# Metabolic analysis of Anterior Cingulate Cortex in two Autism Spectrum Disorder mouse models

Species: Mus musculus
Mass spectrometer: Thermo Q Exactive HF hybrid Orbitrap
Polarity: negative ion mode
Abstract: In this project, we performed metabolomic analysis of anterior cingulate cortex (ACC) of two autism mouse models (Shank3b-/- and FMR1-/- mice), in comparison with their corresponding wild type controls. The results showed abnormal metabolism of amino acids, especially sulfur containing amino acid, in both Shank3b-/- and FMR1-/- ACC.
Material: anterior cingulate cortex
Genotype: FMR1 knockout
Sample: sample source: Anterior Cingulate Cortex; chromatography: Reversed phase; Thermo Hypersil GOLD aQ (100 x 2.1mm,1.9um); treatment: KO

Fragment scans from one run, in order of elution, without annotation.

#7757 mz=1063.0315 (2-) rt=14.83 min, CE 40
290.0881:100.00
917.9837:61.38
1544.8605:54.88
917.4790:54.10
918.4737:40.58
255.2336:36.23
1545.8591:34.42
792.5468:34.38
1546.8468:25.05
303.2338:22.31

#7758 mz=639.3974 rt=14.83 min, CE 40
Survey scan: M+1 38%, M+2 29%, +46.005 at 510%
395.1761:100.00
363.1497:32.30
639.4001:29.93
579.1980:9.03
78.9592:8.44
302.2952:7.21
379.1410:5.14
225.1583:4.98

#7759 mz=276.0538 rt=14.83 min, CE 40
131.0139:100.00
130.0172:97.66
232.0463:41.11
276.0548:38.09
145.0297:36.69
144.0332:29.22
258.0435:17.74
230.8726:15.87

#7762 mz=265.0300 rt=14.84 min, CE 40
133.0095:100.00
221.0240:26.46
265.0323:19.42
96.9603:17.64
131.0143:16.97
247.0193:11.00
126.8579:7.20

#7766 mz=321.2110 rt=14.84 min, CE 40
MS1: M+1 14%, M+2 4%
96.9604:100.00
321.2141:88.53
76.9703:30.47
303.1822:30.13
150.9892:6.05
94.9810:6.03
287.1514:4.82
305.1619:3.28
74.9910:3.08

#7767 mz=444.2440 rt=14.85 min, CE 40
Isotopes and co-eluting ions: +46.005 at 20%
444.2446:100.00
116.9289:8.78
302.2832:8.24
270.1188:4.48
78.0927:4.27

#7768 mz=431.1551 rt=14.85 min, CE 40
116.9289:100.00
160.9361:88.33
255.2341:79.00
142.9252:75.78
78.9593:58.94
152.9958:58.15
59.0140:40.26
302.2969:40.23
387.1492:27.56
343.1406:22.39

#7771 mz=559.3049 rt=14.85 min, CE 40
302.2852:100.00
559.3008:94.53
331.2639:93.65
78.9594:29.74
199.8845:28.44
149.1165:27.15
316.0429:25.85
251.8416:25.51

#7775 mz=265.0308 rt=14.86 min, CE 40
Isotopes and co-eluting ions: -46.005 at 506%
133.0096:100.00
265.0299:32.42
221.0234:28.17
131.0143:22.58
96.9603:15.15

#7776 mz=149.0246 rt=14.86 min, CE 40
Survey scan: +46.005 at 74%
109.4555:100.00
123.2256:96.10
129.3610:92.33
101.5336:91.68
52.8228:85.83

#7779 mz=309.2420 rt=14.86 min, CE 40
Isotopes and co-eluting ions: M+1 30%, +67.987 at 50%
255.2338:100.00
295.2250:12.37
309.2388:11.94
255.2648:4.47
302.3007:3.43

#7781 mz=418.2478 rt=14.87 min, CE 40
404.2135:100.00
370.0563:88.38
174.0256:77.83
69.9704:74.02
173.2112:67.09
